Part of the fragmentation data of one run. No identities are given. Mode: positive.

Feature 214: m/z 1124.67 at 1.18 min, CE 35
995.62 7
1038.73 4
1065.57 47
1066.56 100
1105.64 11
1106.64 23

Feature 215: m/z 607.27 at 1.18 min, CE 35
363.19 10
395.20 100
396.26 5

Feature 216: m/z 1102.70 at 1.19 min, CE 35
339.08 14
391.18 5
485.25 15
486.25 23
487.21 6
504.47 5
599.26 5
607.17 6
608.21 10
633.35 4
647.18 25
648.31 33
665.20 75
666.31 100
746.38 4
892.29 12
893.42 11
970.88 6
971.69 4
989.18 7
1044.48 27
1084.43 57

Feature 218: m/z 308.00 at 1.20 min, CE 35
175.12 10
202.09 29
208.11 8
209.22 8
244.03 90
245.11 12
265.96 63
279.95 100

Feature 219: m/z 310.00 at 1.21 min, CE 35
174.95 4
177.04 7
201.97 11
204.00 17
208.02 5
209.08 6
244.04 29
245.22 13
246.08 60
247.12 9
267.86 60
281.92 100

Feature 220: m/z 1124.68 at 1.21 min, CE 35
995.60 6
1038.64 4
1065.47 14
1066.57 100
1105.75 5
1106.72 29

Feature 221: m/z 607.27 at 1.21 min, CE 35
363.21 9
395.17 100
396.26 5

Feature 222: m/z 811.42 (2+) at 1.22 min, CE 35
665.76 9
666.54 13
680.26 66
722.69 16
723.36 5
727.75 5
736.68 100
737.39 35
788.47 21
793.70 8
801.88 5
1065.48 5
1066.52 7
1164.51 10
1165.43 17
1166.48 7
1221.53 4
1222.48 7

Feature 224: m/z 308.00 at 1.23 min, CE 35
175.09 8
202.03 25
208.11 5
209.12 9
238.04 4
244.05 83
245.10 13
265.89 53
279.96 100

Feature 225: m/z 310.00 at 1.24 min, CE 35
177.08 6
202.13 9
204.12 19
208.09 5
209.11 6
244.06 29
245.23 13
246.08 55
247.06 8
267.89 56
282.01 100

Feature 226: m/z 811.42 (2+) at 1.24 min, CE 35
666.13 13
680.09 48
680.95 8
722.63 12
736.59 100
737.43 17
788.11 16
793.15 7
794.11 4
801.67 6
1065.40 6
1066.48 5
1164.53 14
1165.56 10
1221.56 5
1222.55 5

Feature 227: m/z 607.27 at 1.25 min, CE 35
363.15 9
395.17 100
396.24 5

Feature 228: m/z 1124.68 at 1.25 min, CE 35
994.58 5
995.54 7
1038.58 4
1065.62 75
1066.62 100
1105.55 17
1106.57 27

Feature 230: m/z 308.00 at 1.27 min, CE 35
175.09 7
202.01 23
208.10 6
209.16 7
244.04 88
245.03 13
265.97 57
279.96 100

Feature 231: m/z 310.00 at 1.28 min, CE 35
177.04 6
202.04 10
204.10 18
208.09 5
209.11 7
244.09 27
245.09 10
246.06 63
247.07 8
267.86 57
281.17 10
282.01 100

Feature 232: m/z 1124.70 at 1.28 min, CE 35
995.63 7
1065.58 25
1066.57 100
1105.78 7
1106.65 23

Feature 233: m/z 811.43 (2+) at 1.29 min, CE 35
666.06 14
680.06 51
680.98 9
722.34 8
723.11 9
727.64 4
736.60 100
737.44 19
788.11 18
788.82 4
793.15 7
794.00 4
801.82 8
1065.45 7
1066.50 4
1164.54 15
1165.53 12
1166.59 4
1221.58 6
1222.61 5

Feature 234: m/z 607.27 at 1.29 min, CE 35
363.20 9
395.16 100
396.20 6

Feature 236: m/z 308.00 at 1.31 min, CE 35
175.11 8
202.08 26
208.30 6
209.21 8
216.08 5
243.98 100
245.02 15
265.94 69
280.01 98

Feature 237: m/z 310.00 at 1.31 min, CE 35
177.06 6
202.04 11
204.06 18
208.15 5
209.09 7
244.07 30
245.08 10
246.04 59
247.16 8
267.89 55
281.97 100

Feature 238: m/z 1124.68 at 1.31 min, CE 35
994.56 4
995.58 7
1038.70 4
1065.55 43
1066.58 100
1105.66 9
1106.64 25

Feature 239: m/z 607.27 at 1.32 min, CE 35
363.18 8
395.20 100
396.19 7

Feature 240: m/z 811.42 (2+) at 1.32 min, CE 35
666.19 11
666.97 5
680.12 50
680.90 16
722.97 17
727.99 6
736.74 100
737.35 19
737.95 5
788.40 23
793.90 6
801.72 5
995.39 5
1065.42 5
1066.44 7
1164.55 7
1165.57 17
1166.55 5
1222.60 8

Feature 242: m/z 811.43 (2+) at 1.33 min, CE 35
666.08 10
680.05 45
680.89 10
722.31 8
723.14 7
736.70 100
788.20 15
793.54 6
802.06 6
1065.45 5
1066.48 4
1164.52 13
1165.47 9
1221.54 5
1222.57 4

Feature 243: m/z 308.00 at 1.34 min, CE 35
174.99 9
202.08 29
208.07 7
209.12 7
244.00 97
245.08 12
265.89 59
279.97 100

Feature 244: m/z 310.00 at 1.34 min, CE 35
175.05 4
177.10 6
202.05 13
203.02 4
204.09 20
208.14 6
209.18 9
210.19 5
244.14 36
245.09 24
246.07 68
247.13 10
267.05 7
267.99 26
281.14 24
282.02 100

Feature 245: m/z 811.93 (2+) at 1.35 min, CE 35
666.21 10
667.00 5
680.26 39
680.99 15
722.85 10
723.59 4
728.16 6
736.44 14
737.05 100
788.51 21
793.63 9
802.16 6
1066.42 6
1164.52 6
1165.54 15
1166.56 5
1222.57 6

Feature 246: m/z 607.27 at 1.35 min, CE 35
363.20 8
395.21 100
396.18 9

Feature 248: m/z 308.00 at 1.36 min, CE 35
175.11 6
202.08 28
208.16 7
209.13 9
244.08 87
245.13 12
265.94 49
280.00 100

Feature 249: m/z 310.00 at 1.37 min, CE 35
177.14 6
202.02 10
204.05 19
208.16 5
209.13 8
244.10 33
245.09 14
246.06 66
247.07 9
267.89 59
281.14 16
281.96 100

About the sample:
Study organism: Arabidopsis thaliana
Mass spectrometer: LTQ-FT (Thermo Fisher Scientific)
This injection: organism: Arabidopsis thaliana; tissue: leaf; genotype: wild-type; isolate: KDRI2022_SE20_AT0001
Data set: Arabidopsis thaliana leaf metabolite analysis for a software test
